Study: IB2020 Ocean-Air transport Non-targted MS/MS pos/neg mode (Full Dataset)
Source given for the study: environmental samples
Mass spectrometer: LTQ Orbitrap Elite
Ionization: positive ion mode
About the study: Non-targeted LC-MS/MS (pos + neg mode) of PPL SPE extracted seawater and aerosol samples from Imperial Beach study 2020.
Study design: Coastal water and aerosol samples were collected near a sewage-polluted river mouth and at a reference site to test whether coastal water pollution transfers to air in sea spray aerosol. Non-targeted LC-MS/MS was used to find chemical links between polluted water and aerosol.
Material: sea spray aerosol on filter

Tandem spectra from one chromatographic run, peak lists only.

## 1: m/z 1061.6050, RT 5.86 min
493.2599 (44)
494.2628 (28)
533.2908 (40)
534.2945 (27)
551.3013 (86)
552.3045 (56)
591.3314 (30)
609.3447 (32)
610.3473 (31)
1061.6023 (100)

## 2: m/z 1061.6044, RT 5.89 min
493.2592 (45)
494.2661 (44)
533.2935 (46)
534.2952 (50)
551.3016 (85)
552.3071 (100)
591.3285 (37)
592.3391 (52)
609.3459 (37)
610.3478 (45)

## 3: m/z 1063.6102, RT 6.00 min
493.2590 (7)
494.2619 (8)
533.2906 (6)
534.2930 (7)
551.3020 (14)
552.3038 (18)
553.3056 (9)
592.3376 (6)
610.3485 (7)
1063.6096 (100)

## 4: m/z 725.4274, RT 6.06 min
433.2389 (2)
491.2780 (1)
725.4271 (100)

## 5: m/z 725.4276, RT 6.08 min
315.1785 (1)
375.1992 (1)
433.2385 (1)
491.2814 (1)
725.4269 (100)

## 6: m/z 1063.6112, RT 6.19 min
493.2603 (7)
533.2936 (7)
534.2949 (8)
535.2954 (7)
551.3005 (12)
552.3045 (17)
553.3066 (14)
610.3463 (11)
611.3459 (9)
1063.6080 (100)

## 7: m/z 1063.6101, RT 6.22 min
493.2609 (7)
494.2634 (7)
534.2957 (9)
551.3018 (12)
552.3042 (18)
553.3072 (14)
609.3457 (6)
610.3479 (10)
611.3497 (10)
1063.6090 (100)

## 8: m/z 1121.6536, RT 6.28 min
495.2650 (5)
534.2891 (5)
551.3027 (14)
552.3039 (17)
553.3068 (11)
592.3347 (8)
609.3435 (9)
610.3464 (13)
611.3504 (10)
1121.6520 (100)

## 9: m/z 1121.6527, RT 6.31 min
493.2605 (6)
534.2957 (7)
551.3021 (16)
552.3057 (16)
553.3099 (8)
592.3339 (9)
609.3409 (9)
610.3454 (12)
611.3495 (7)
1121.6519 (100)

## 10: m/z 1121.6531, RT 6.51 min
533.2905 (6)
534.2968 (5)
551.3005 (14)
552.3043 (14)
553.3091 (11)
592.3351 (7)
609.3416 (7)
610.3481 (9)
611.3492 (10)
1121.6510 (100)

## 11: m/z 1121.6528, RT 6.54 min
493.2588 (10)
534.2955 (7)
551.3021 (20)
552.3036 (19)
553.3077 (14)
592.3383 (10)
609.3427 (11)
610.3468 (19)
611.3510 (12)
1121.6514 (100)

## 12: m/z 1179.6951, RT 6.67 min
551.3013 (18)
552.3042 (17)
553.3121 (9)
592.3358 (11)
609.3462 (19)
610.3467 (22)
611.3489 (10)
667.3852 (9)
668.3860 (11)
1179.6917 (100)

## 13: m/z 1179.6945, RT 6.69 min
551.3018 (23)
552.3032 (22)
591.3347 (14)
592.3361 (13)
609.3435 (23)
610.3468 (27)
667.3856 (11)
668.3864 (13)
1177.6902 (11)
1179.6921 (100)

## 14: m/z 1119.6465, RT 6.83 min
533.2925 (41)
551.3012 (79)
552.3050 (42)
591.3328 (27)
609.3437 (100)
610.3462 (59)
667.3842 (65)
668.3888 (42)
725.4254 (22)
1119.6464 (53)

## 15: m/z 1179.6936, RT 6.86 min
551.3002 (18)
552.3052 (17)
553.3050 (9)
592.3342 (12)
609.3419 (17)
610.3482 (21)
611.3483 (12)
650.3804 (9)
668.3893 (9)
1179.6910 (100)

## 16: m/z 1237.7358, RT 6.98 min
551.3027 (21)
552.3044 (14)
592.3375 (12)
609.3440 (26)
610.3497 (23)
611.3495 (13)
650.3812 (15)
667.3845 (15)
668.3870 (22)
1237.7349 (100)

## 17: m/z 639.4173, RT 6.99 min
638.4146 (100)
639.4172 (63)
639.5061 (1)
639.5495 (1)

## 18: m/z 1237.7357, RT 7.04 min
551.2994 (9)
552.3090 (14)
592.3362 (10)
609.3433 (15)
610.3477 (22)
650.3772 (11)
667.3902 (11)
668.3898 (17)
669.3878 (8)
1237.7351 (100)

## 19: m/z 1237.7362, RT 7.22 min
551.3036 (13)
552.3057 (11)
591.3329 (10)
609.3429 (18)
610.3461 (21)
650.3793 (11)
667.3906 (15)
668.3924 (15)
669.3915 (11)
1237.7332 (100)

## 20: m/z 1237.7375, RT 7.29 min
551.3000 (13)
552.3079 (15)
592.3319 (12)
609.3432 (20)
610.3477 (23)
667.3825 (16)
668.3896 (24)
669.3884 (15)
727.4219 (12)
1237.7332 (100)

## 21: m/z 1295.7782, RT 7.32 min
552.3025 (12)
609.3442 (22)
610.3459 (24)
611.3438 (13)
650.3679 (13)
667.3806 (17)
668.3900 (23)
669.3803 (15)
726.4230 (12)
1295.7727 (100)

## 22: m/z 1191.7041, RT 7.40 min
507.2721 (19)
547.3019 (14)
551.2968 (17)
565.3151 (25)
591.3288 (12)
609.3445 (32)
610.3400 (13)
623.3553 (22)
667.3755 (13)
1191.7034 (100)

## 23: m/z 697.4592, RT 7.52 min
696.4559 (57)
697.4584 (100)

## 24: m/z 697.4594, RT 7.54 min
696.4570 (59)
697.4597 (100)

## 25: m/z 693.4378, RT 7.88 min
693.4372 (100)

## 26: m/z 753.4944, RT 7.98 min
753.4948 (100)

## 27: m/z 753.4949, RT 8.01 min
753.4941 (100)

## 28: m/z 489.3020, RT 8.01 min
489.3015 (100)

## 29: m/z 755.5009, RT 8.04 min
754.4980 (100)
755.5005 (73)
755.6143 (2)
755.6693 (2)
755.7456 (1)

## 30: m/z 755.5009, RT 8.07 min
753.4948 (23)
755.5005 (100)

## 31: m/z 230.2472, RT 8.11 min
229.0025 (6)
229.1016 (14)
230.0147 (91)
230.0717 (10)
230.0955 (100)
230.2471 (74)

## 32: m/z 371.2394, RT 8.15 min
109.1005 (1)
125.0958 (1)
371.2390 (100)

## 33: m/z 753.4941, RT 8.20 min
753.4942 (100)

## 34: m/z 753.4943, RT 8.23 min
752.4797 (2)
753.4940 (100)

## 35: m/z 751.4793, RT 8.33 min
161.9681 (1)
675.5178 (1)
751.4788 (100)

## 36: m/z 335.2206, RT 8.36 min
89.0593 (4)
109.1008 (2)
145.1008 (2)
201.1633 (20)
247.1679 (3)
271.2047 (5)
289.2154 (2)
299.1996 (3)
317.2102 (5)
335.2182 (100)

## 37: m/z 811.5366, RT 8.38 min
811.5357 (100)
811.6646 (4)
811.7241 (3)

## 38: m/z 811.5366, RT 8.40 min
811.5361 (100)
811.6648 (4)

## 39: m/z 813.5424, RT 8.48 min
811.5366 (57)
813.5424 (100)

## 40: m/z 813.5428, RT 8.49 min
811.5358 (54)
813.5419 (100)

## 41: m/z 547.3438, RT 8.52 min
547.3434 (100)

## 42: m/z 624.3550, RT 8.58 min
155.0674 (82)
197.1142 (52)
199.0935 (58)
213.1092 (100)
255.1559 (93)
257.1352 (76)
271.1508 (94)
313.1978 (71)
329.1927 (90)
461.2710 (45)

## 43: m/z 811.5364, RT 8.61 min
809.5200 (13)
811.5355 (100)

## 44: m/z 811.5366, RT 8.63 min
809.5189 (8)
811.5355 (100)

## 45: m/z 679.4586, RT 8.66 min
679.4583 (100)

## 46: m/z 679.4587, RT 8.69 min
679.4582 (100)

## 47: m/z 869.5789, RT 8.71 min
869.5773 (100)
869.7191 (4)
869.7863 (3)

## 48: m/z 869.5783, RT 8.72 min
869.5784 (100)
869.7216 (4)
869.7881 (4)

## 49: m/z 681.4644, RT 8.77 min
680.4611 (49)
680.6070 (1)
681.4639 (100)
681.6097 (3)

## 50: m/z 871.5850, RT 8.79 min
870.5807 (100)
871.5836 (76)
871.7938 (2)

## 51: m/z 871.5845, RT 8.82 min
870.5815 (100)
870.7278 (3)
870.7897 (3)
871.5842 (69)
871.7281 (2)
871.7953 (2)

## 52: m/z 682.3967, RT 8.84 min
155.0672 (76)
213.1081 (80)
241.1404 (56)
255.1563 (100)
257.1352 (84)
271.1499 (92)
313.1972 (72)
329.1929 (80)
387.2335 (53)
503.3184 (78)

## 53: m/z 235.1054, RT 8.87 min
111.0533 (23)
151.0387 (60)
152.0420 (3)
235.1056 (100)

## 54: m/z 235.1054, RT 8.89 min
111.0533 (18)
151.0387 (46)
152.0421 (2)
235.1057 (100)

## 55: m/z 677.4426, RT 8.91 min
677.4421 (100)

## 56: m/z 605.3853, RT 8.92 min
605.3850 (100)

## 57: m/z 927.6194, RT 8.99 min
927.6187 (100)
927.7745 (5)
927.8506 (4)

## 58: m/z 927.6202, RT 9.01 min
927.6198 (100)
927.7761 (4)
927.8511 (4)

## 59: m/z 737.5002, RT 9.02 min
737.4997 (100)
737.6113 (3)

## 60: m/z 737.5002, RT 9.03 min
737.4999 (100)
737.6132 (3)

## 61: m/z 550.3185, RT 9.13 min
139.0724 (100)
155.0672 (80)
169.0830 (28)
197.1143 (51)
213.1090 (94)
230.1127 (26)
255.1561 (55)
271.1508 (70)
313.1956 (29)
371.2389 (42)

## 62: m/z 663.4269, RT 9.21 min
663.4263 (100)

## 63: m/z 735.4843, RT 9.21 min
230.0623 (1)
735.4838 (100)

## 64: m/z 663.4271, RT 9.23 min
663.4272 (100)

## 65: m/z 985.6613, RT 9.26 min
327.0867 (1)
985.6604 (100)

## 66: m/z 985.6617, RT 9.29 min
327.0623 (1)
985.6595 (100)

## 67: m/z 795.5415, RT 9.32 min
795.5411 (100)
795.6695 (3)
795.7234 (3)

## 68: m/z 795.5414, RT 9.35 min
795.5409 (100)
795.6693 (3)
795.7234 (3)

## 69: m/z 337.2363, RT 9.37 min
109.1006 (15)
123.1162 (18)
195.1740 (14)
201.1630 (33)
241.1942 (18)
273.2200 (21)
283.2046 (66)
301.2151 (99)
319.2262 (100)
337.2394 (82)

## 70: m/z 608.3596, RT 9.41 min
138.8237 (37)
139.0725 (100)
155.0667 (81)
213.1081 (85)
255.1541 (48)
271.1500 (56)
313.1965 (74)
329.1928 (35)
429.2770 (55)
515.1491 (31)

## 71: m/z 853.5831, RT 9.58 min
853.5826 (100)
853.7867 (3)

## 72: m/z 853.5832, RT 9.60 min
853.5827 (100)

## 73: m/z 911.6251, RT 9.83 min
911.6242 (100)

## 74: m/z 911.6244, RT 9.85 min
911.6238 (100)
911.7754 (4)
911.8489 (4)

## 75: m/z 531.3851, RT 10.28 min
531.2521 (14)
531.3848 (100)

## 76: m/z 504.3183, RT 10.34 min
70.0439 (23)
105.8769 (24)
127.1176 (20)
199.0572 (20)
302.1812 (20)
311.8483 (20)
420.2154 (100)
447.7872 (20)
486.8360 (20)
493.0715 (20)

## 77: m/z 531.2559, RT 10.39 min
411.3070 (3)
412.3109 (1)
451.2984 (1)
531.2562 (100)

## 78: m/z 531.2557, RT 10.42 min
411.3072 (3)
531.2608 (100)

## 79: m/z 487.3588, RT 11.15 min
486.3837 (19)
487.3588 (100)

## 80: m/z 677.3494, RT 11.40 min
557.4008 (4)
558.4030 (1)
677.3489 (100)

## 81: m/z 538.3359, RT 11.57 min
76.0986 (4)
89.0592 (5)
101.9272 (4)
109.1005 (6)
192.0514 (4)
192.9653 (4)
226.1800 (13)
413.3221 (100)
452.0151 (4)
472.2216 (4)

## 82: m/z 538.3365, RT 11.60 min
87.0442 (4)
89.0596 (6)
115.0818 (4)
162.9038 (4)
189.1931 (4)
213.7590 (4)
228.2886 (4)
304.7574 (4)
413.3221 (100)
527.9987 (4)

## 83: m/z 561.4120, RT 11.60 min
185.0219 (29)
210.2656 (31)
283.1662 (32)
356.7668 (30)
439.3351 (100)
441.3381 (65)

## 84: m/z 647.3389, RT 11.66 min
527.3903 (4)
528.3940 (1)
647.3394 (100)

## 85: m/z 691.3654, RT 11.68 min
571.4152 (3)
572.4192 (1)
691.3647 (100)

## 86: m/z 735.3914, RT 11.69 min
615.4418 (3)
616.4478 (1)
735.3909 (100)

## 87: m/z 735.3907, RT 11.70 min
615.4426 (2)
616.4471 (1)
735.3917 (100)

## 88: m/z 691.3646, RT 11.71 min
571.4158 (3)
572.4171 (1)
691.3646 (100)

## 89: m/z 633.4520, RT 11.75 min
632.4417 (2)
633.3267 (11)
633.4522 (100)

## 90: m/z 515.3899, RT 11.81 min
395.3094 (1)
515.3889 (100)

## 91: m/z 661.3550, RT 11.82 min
114.9388 (1)
195.0986 (1)
204.7890 (1)
238.2908 (1)
334.9392 (1)
421.2222 (1)
466.5266 (1)
489.3516 (1)
541.4068 (3)
661.3544 (100)

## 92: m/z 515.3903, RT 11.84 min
395.3139 (1)
511.5835 (1)
515.3876 (100)

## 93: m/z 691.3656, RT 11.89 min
119.0259 (1)
195.0993 (1)
225.1082 (1)
435.2315 (2)
489.3474 (1)
497.5150 (1)
519.3660 (2)
571.4177 (3)
679.5132 (1)
691.3556 (100)

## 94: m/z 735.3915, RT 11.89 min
73.0046 (1)
93.0028 (1)
100.9770 (1)
212.2489 (1)
287.1556 (1)
342.7937 (1)
354.1062 (1)
397.4801 (1)
615.4377 (2)
735.3910 (100)

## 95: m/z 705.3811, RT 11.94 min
585.4330 (3)
586.4339 (1)
705.3802 (100)

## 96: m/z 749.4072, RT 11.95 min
240.9541 (1)
302.0316 (1)
340.3159 (1)
342.9996 (1)
409.2964 (1)
423.0132 (1)
427.3276 (1)
629.4607 (2)
630.4552 (1)
749.4059 (100)

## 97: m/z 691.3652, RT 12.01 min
69.0924 (1)
173.8489 (1)
204.1758 (1)
307.2440 (1)
535.3461 (1)
571.4142 (3)
585.2458 (1)
648.1659 (1)
691.3605 (100)

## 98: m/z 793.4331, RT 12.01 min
71.9844 (3)
79.1068 (3)
101.0810 (2)
103.1022 (2)
106.9676 (2)
114.0595 (2)
193.7909 (2)
260.2081 (2)
625.3889 (2)
793.4271 (100)

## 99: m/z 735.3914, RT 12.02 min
119.8820 (1)
124.0392 (1)
131.9624 (1)
309.8391 (1)
352.6850 (1)
453.9133 (1)
547.0941 (1)
596.0943 (1)
615.4333 (2)
735.3901 (100)

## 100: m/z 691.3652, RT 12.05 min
56.0843 (26)
170.9865 (27)
226.9513 (29)
254.1685 (26)
306.2415 (39)
549.6945 (26)
570.6240 (26)
571.4210 (100)
571.4942 (31)
675.0644 (29)
